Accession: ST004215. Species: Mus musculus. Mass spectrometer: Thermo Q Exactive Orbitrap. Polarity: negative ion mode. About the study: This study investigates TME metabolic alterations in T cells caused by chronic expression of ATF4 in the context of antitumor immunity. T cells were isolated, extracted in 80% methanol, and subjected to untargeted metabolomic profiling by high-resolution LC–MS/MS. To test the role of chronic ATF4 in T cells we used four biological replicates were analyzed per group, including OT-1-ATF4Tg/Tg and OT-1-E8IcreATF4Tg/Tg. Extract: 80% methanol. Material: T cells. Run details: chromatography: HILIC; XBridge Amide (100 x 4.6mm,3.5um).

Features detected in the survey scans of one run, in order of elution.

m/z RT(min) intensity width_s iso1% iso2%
123.992 8.63 4.6e4 15 - -
124.023 8.63 4.2e4 17 - -
288.974 8.63 3.9e4 19 - -
128.020 8.63 3.6e4 24 - -
179.082 8.63 3.0e4 95 - -
228.143 8.63 2.7e4 29 - -
221.984 8.66 3.2e5 25 - -
124.012 8.66 2.5e5 20 - -
116.068 8.66 9.1e4 39 - -
123.862 8.66 9.0e4 15 - -
124.001 8.66 7.0e4 22 - -
537.007 8.66 6.2e4 15 - -
156.998 8.66 5.1e4 30 - -
499.051 8.66 4.9e4 19 - -
244.067 8.66 3.3e4 22 - -
170.082 8.66 2.8e4 8 - -
207.089 8.66 2.6e4 49 - -
206.010 8.69 3.3e5 25 - -
271.004 8.69 2.6e5 24 - -
125.007 8.69 2.1e5 22 - -
79.957 8.69 1.3e5 17 - -
89.114 8.69 1.2e5 10 - -
125.004 8.69 9.7e4 20 - -
167.021 8.69 8.1e4 20 - -
189.077 8.69 5.4e4 39 - -
89.037 8.69 4.1e4 36 - -
187.061 8.69 3.9e4 44 - -
272.999 8.69 3.7e4 15 - -
521.033 8.69 3.7e4 17 - -
108.045 8.69 2.6e4 12 - -
119.054 8.69 2.6e4 41 - -
129.095 8.69 2.4e4 37 - -
215.129 8.69 2.3e4 10 - -
124.004 8.72 1.6e5 5 - -
123.970 8.72 9.5e4 20 - -
173.046 8.72 7.7e4 15 - -
411.993 8.72 5.4e4 13 - -
90.019 8.72 2.5e4 15 - -
128.030 8.74 1.7e5 41 - -
167.047 8.74 4.4e4 32 - -
156.984 8.74 3.6e4 44 - -
118.898 8.74 2.5e4 51 - -
173.057 8.74 2.4e4 15 - -
130.243 8.77 1.1e5 14 - -
371.137 8.77 1.1e5 17 - -
241.012 8.77 6.9e4 14 - -
114.052 8.77 5.0e4 17 - -
195.087 8.77 3.7e4 66 - -
200.129 8.77 3.6e4 119 - -
303.987 8.77 3.0e4 20 - -
113.928 8.77 2.7e4 15 - -
245.043 8.80 3.1e5 19 - -
241.093 8.80 1.3e5 20 - -
179.035 8.80 5.3e4 15 - -
160.911 8.80 3.2e4 109 - -
60.020 8.80 3.0e4 29 - -
78.986 8.80 2.9e4 32 - -
114.060 8.83 5.6e4 14 - -
165.019 8.86 3.8e5 15 11 -
88.937 8.86 1.4e5 12 - -
89.034 8.86 1.1e5 19 - -
211.001 8.86 8.9e4 10 - -
275.054 8.86 6.3e4 20 - -
130.104 8.86 5.9e4 39 - -
187.042 8.86 3.2e4 42 - -
199.097 8.86 3.1e4 10 - -
181.051 8.86 2.9e4 12 - -
137.996 8.86 2.8e4 17 - -
210.044 8.86 2.7e4 14 - -
229.048 8.86 2.7e4 54 - -
128.933 8.86 2.2e4 14 - -
159.066 8.89 2.1e5 30 - -
212.033 8.89 1.8e5 15 - -
165.040 8.89 1.7e5 22 - -
196.059 8.89 1.3e5 15 - -
110.899 8.89 1.0e5 31 - -
169.062 8.89 6.1e4 70 - -
141.012 8.89 4.1e4 22 - -
192.958 8.89 2.7e4 9 - -
174.077 8.89 2.6e4 24 - -
138.056 8.89 2.5e4 15 - -
217.030 8.91 1.6e5 19 - -
136.892 8.91 9.6e4 73 - -
175.061 8.91 7.1e4 37 - -
114.059 8.91 4.8e4 29 - -
172.015 8.91 3.9e4 10 - -
86.025 8.91 3.5e4 17 - -
82.030 8.91 2.2e4 41 - -
179.056 8.94 2.6e5 22 - -
129.933 8.94 1.5e5 15 - -
127.885 8.94 8.6e4 12 - -
116.076 8.94 7.9e4 63 - -
229.156 8.94 7.2e4 66 - -
326.111 8.94 6.8e4 88 - -
260.112 8.94 4.5e4 22 - -
205.072 8.94 4.3e4 39 - -
152.035 8.94 2.9e4 22 - -
213.017 8.94 2.9e4 25 - -
175.072 8.94 2.8e4 17 - -
116.059 8.94 2.7e4 17 - -
140.841 8.94 2.5e4 22 - -
229.098 8.94 2.4e4 14 - -
207.051 8.94 2.3e4 22 - -
154.015 8.94 2.2e4 10 - -
239.077 8.97 1.2e5 24 - -
116.067 8.97 8.6e4 24 - -
155.071 8.97 2.7e4 20 - -
130.243 9.00 2.4e5 8 - -
116.203 9.00 8.1e4 20 - -
129.210 9.00 4.3e4 73 - -
131.229 9.00 3.4e4 12 - -
195.087 9.00 3.2e4 32 - -
85.066 9.00 2.8e4 39 - -
214.145 9.00 2.4e4 36 - -
88.936 9.03 3.1e5 19 - -
129.931 9.03 1.5e5 24 - -
128.188 9.03 1.2e5 12 - -
153.067 9.03 8.5e4 232 - -
131.093 9.03 7.1e4 14 - -
94.925 9.03 6.0e4 32 - -
156.998 9.03 5.9e4 54 - -
158.912 9.03 4.0e4 95 - -
141.193 9.03 3.5e4 32 - -
116.106 9.03 3.4e4 22 - -
216.036 9.03 3.3e4 19 - -
190.055 9.03 3.0e4 64 - -
130.042 9.03 2.8e4 14 - -
100.040 9.03 2.7e4 37 - -
157.197 9.03 2.4e4 22 - -
189.067 9.03 2.2e4 14 - -
146.102 9.03 2.1e4 22 - -
89.002 9.06 2.3e5 42 - -
238.994 9.06 8.4e4 49 - -
129.052 9.06 5.3e4 25 - -
115.940 9.06 5.0e4 20 - -
123.020 9.06 4.0e4 227 - -
128.901 9.06 2.7e4 22 - -
134.054 9.06 2.7e4 39 - -
213.149 9.06 2.7e4 15 - -
156.005 9.06 2.5e4 43 - -
132.868 9.06 2.3e4 14 - -
90.019 9.06 2.2e4 8 - -
175.025 9.08 4.0e5 15 - -
101.024 9.08 3.3e5 24 - -
127.997 9.08 6.0e4 10 - -
204.034 9.08 5.7e4 12 - -
254.968 9.08 5.3e4 44 - -
116.077 9.08 4.0e4 12 - -
212.104 9.08 3.9e4 42 - -
189.088 9.08 2.7e4 53 - -
157.014 9.08 2.7e4 7 - -
192.088 9.08 2.4e4 17 - -
116.075 9.11 8.7e4 48 - -
203.104 9.11 3.2e4 29 - -
198.113 9.11 2.7e4 44 - -
278.929 9.11 2.4e4 14 - -
89.112 9.14 2.6e5 15 - -
127.882 9.14 9.9e4 14 - -
89.034 9.14 9.8e4 19 - -
117.023 9.14 4.1e4 7 - -
161.036 9.14 2.3e4 12 - -
103.004 9.17 4.3e5 10 - -
89.048 9.17 1.9e5 17 - -
89.015 9.20 1.2e5 48 - -
99.009 9.20 9.9e4 17 - -
167.035 9.20 5.9e4 105 - -
157.098 9.20 4.4e4 46 - -
141.062 9.20 2.4e4 53 - -
163.015 9.20 2.2e4 27 - -
147.012 9.20 2.1e4 24 - -
218.067 9.22 1.7e5 8 - -
283.264 9.22 1.6e5 272 - -
173.046 9.22 4.1e4 25 - -
132.954 9.22 3.0e4 26 - -
267.233 9.22 2.8e4 34 - -
140.972 9.22 2.7e4 44 - -
83.050 9.22 2.4e4 7 - -
128.042 9.25 6.7e4 56 - -
156.984 9.25 5.0e4 39 - -
130.082 9.28 3.4e5 70 - -
116.067 9.28 9.0e4 34 - -
197.006 9.28 6.2e4 5 - -
141.011 9.28 5.9e4 37 - -
150.980 9.28 5.4e4 15 - -
212.980 9.28 5.4e4 17 - -
229.119 9.28 3.5e4 10 - -
168.067 9.28 3.1e4 17 - -
241.217 9.34 1.0e5 182 - -
129.051 9.34 6.1e4 120 - -
141.056 9.34 2.9e4 10 - -
176.093 9.34 2.6e4 14 - -
213.017 9.34 2.3e4 24 - -
209.093 9.34 2.2e4 7 - -
172.958 9.37 3.5e4 36 - -
145.041 9.37 3.3e4 36 - -
132.868 9.37 3.0e4 19 - -
222.135 9.40 8.0e4 22 - -
130.070 9.40 6.6e4 39 - -
308.098 9.40 3.7e4 21 - -
132.030 9.40 3.5e4 15 - -
198.150 9.40 3.0e4 46 - -
117.008 9.40 3.0e4 20 - -
288.778 9.40 2.9e4 12 - -
111.009 9.42 1.2e5 17 - -
193.098 9.42 4.9e4 49 - -
130.042 9.42 3.2e4 54 - -
137.996 9.42 3.1e4 26 - -
176.056 9.42 2.3e4 44 - -
172.040 9.42 2.3e4 9 - -
112.052 9.42 2.2e4 34 - -
120.038 9.45 2.9e5 80 - -
131.046 9.45 3.8e4 54 - -
138.031 9.45 2.8e4 36 - -
181.051 9.45 2.4e4 20 - -
223.109 9.45 2.4e4 41 - -
165.078 9.45 2.3e4 12 - -
161.036 9.45 2.1e4 15 - -
223.020 9.48 8.3e4 63 - -
284.267 9.48 4.4e4 86 - -
163.080 9.48 3.3e4 15 - -
169.992 9.48 3.2e4 51 - -
199.134 9.48 2.3e4 21 - -
89.002 9.51 2.1e5 12 - -
126.998 9.51 1.7e5 52 - -
125.036 9.54 2.5e5 317 - -
144.045 9.54 2.4e5 175 - -
127.883 9.54 9.2e4 24 - -
130.097 9.54 4.8e4 22 - -
140.841 9.54 3.6e4 44 - -
141.193 9.54 3.5e4 46 - -
131.066 9.54 3.4e4 31 - -
260.161 9.54 3.2e4 90 - -
208.073 9.54 2.9e4 78 - -
297.243 9.54 2.8e4 24 - -
128.051 9.54 2.7e4 22 - -
89.113 9.57 3.7e5 12 - -
131.084 9.57 1.4e5 203 - -
89.034 9.57 1.0e5 22 - -
195.077 9.57 3.2e4 48 - -
119.024 9.57 3.1e4 10 - -
94.030 9.57 2.1e4 26 - -
130.100 9.59 5.4e4 32 - -
119.031 9.59 4.3e4 66 - -
128.044 9.59 4.1e4 48 - -
64.970 9.59 3.9e4 20 - -
131.076 9.59 3.7e4 17 - -
260.112 9.59 2.7e4 19 - -
119.000 9.59 2.2e4 31 - -
239.014 9.59 2.2e4 10 - -
152.065 9.59 2.2e4 9 - -
130.244 9.62 9.5e4 14 - -
188.056 9.62 9.1e4 20 - -
348.087 9.62 5.3e4 15 - -
378.134 9.62 2.7e4 14 - -
126.031 9.62 2.3e4 10 - -
192.033 9.62 2.2e4 15 - -
190.015 9.65 8.8e4 20 - -
205.989 9.65 7.8e4 19 - -
131.093 9.65 7.1e4 9 - -
149.034 9.65 6.5e4 17 - -
181.945 9.65 4.7e4 19 - -
187.042 9.65 3.3e4 8 - -
136.991 9.65 2.8e4 29 - -
116.057 9.65 2.2e4 39 - -
281.977 9.65 2.2e4 8 - -
89.113 9.68 4.0e5 10 - -
130.243 9.68 2.3e5 29 - -
89.047 9.68 2.1e5 24 - -
174.041 9.68 1.3e5 9 - -
130.127 9.68 1.3e5 68 - -
231.062 9.68 8.7e4 14 - -
170.043 9.68 7.0e4 20 - -
63.962 9.68 6.9e4 17 - -
144.042 9.68 3.6e4 125 - -
180.078 9.68 3.5e4 208 - -
170.082 9.68 3.2e4 65 - -
141.067 9.68 2.9e4 8 - -
167.968 9.68 2.8e4 14 - -
129.095 9.68 2.7e4 48 - -
113.061 9.68 2.6e4 26 - -
134.054 9.68 2.4e4 37 - -
116.076 9.71 9.3e4 47 - -
186.017 9.71 7.9e4 20 - -
165.971 9.71 6.4e4 22 - -
261.072 9.71 4.8e4 14 - -
190.051 9.71 3.6e4 171 - -
231.135 9.71 2.9e4 19 - -
130.066 9.71 2.7e4 32 - -
202.108 9.71 2.6e4 19 - -
119.070 9.71 2.5e4 156 - -
88.936 9.74 3.4e5 19 - -
129.061 9.74 5.1e4 19 - -
188.009 9.74 4.8e4 17 - -
173.004 9.74 4.2e4 14 - -
784.155 9.74 4.1e4 12 - -
69.009 9.74 3.7e4 78 - -
125.044 9.74 2.8e4 36 - -
138.028 9.74 2.4e4 15 - -
163.015 9.74 2.4e4 12 - -
120.038 9.76 2.8e5 8 - -
166.028 9.76 1.3e5 17 - -
128.187 9.76 1.1e5 30 - -
191.056 9.76 9.1e4 245 - -
115.940 9.76 6.9e4 34 - -
166.984 9.76 4.9e4 32 - -
146.082 9.76 3.8e4 181 - -
203.983 9.76 3.8e4 15 - -
118.898 9.76 3.8e4 42 - -
172.958 9.76 3.6e4 10 - -
146.842 9.76 3.1e4 12 - -
137.044 9.76 2.9e4 80 - -
295.140 9.76 2.8e4 12 - -
220.971 9.76 2.7e4 17 - -
198.150 9.76 2.6e4 14 - -
112.052 9.76 2.6e4 30 - -
126.004 9.76 2.5e4 20 - -
175.001 9.76 2.2e4 17 - -
89.022 9.79 4.4e5 10 - -
148.033 9.79 4.3e5 17 - -
124.007 9.79 1.1e5 14 - -
126.905 9.79 8.9e4 73 - -
228.028 9.79 7.4e4 15 - -
212.054 9.79 6.8e4 20 - -
208.934 9.79 5.5e4 43 - -
168.025 9.79 5.0e4 17 - -
226.039 9.79 4.1e4 12 - -
217.048 9.79 3.3e4 14 - -
207.051 9.79 3.0e4 64 - -
121.025 9.79 2.7e4 30 - -
209.093 9.79 2.6e4 24 - -
124.003 9.79 2.3e4 20 - -
147.020 9.79 2.2e4 19 - -
65.014 9.82 4.1e5 260 - -
89.044 9.82 9.3e4 15 - -
275.054 9.82 5.4e4 15 - -
175.072 9.82 3.9e4 24 - -
128.901 9.82 3.4e4 42 - -
90.030 9.82 3.3e4 15 - -
116.929 9.82 3.1e4 68 - -
90.019 9.82 2.2e4 24 - -
89.002 9.85 2.4e5 42 - -
130.062 9.85 1.9e5 19 - -
160.911 9.85 3.1e4 19 - -
78.986 9.85 3.0e4 51 - -
85.030 9.88 1.4e5 12 - -
111.009 9.88 1.3e5 12 - -
203.104 9.88 2.9e4 37 - -
87.045 9.88 2.8e4 13 - -
138.056 9.88 2.2e4 17 - -
89.034 9.91 1.3e5 29 - -
130.104 9.91 7.5e4 54 - -
267.072 9.91 4.3e4 32 - -
240.135 9.91 3.9e4 127 - -
128.052 9.91 3.8e4 100 - -
156.005 9.91 3.2e4 17 - -
62.021 9.91 3.1e4 141 - -
89.113 9.93 4.0e5 25 - -
130.082 9.93 3.6e5 15 - -
132.852 9.93 2.6e5 7 - -
664.119 9.93 4.7e4 15 - -
162.031 9.93 4.1e4 79 - -
77.015 9.93 3.8e4 25 - -
132.067 9.93 3.2e4 71 - -
91.055 9.93 2.7e4 24 - -
133.006 9.96 1.3e5 29 - -
116.007 9.96 1.1e5 25 - -
72.993 9.96 9.9e4 37 - -
190.108 9.96 4.6e4 94 - -
253.050 9.96 4.2e4 15 - -
101.061 9.96 4.2e4 186 - -
176.093 9.96 3.8e4 30 - -
137.996 9.96 3.3e4 13 - -
125.044 9.96 3.3e4 40 - -
220.119 9.96 3.2e4 17 - -
152.035 9.96 3.2e4 79 - -
108.045 9.96 2.8e4 27 - -
197.022 9.96 2.3e4 25 - -
133.054 9.99 1.5e5 17 - -
133.024 9.99 1.0e5 13 - -
133.003 9.99 9.5e4 13 - -
130.071 9.99 8.0e4 61 - -
135.021 9.99 6.3e4 27 - -
130.097 9.99 6.3e4 17 - -
129.051 9.99 5.4e4 19 - -
88.012 9.99 4.5e4 199 - -
125.024 9.99 3.8e4 240 - -
207.089 9.99 3.7e4 101 - -
252.973 9.99 3.5e4 7 - -
171.041 9.99 3.4e4 42 - -
165.078 9.99 2.9e4 20 - -
233.154 9.99 2.9e4 59 - -
130.091 10.02 3.1e5 95 - -
132.972 10.02 1.9e5 30 - -
185.082 10.02 7.0e4 195 - -
131.060 10.02 6.1e4 34 - -
159.103 10.02 5.4e4 117 - -
112.015 10.02 4.0e4 47 - -
132.038 10.02 3.3e4 10 - -
60.020 10.02 2.4e4 8 - -
119.039 10.05 5.3e4 190 - -
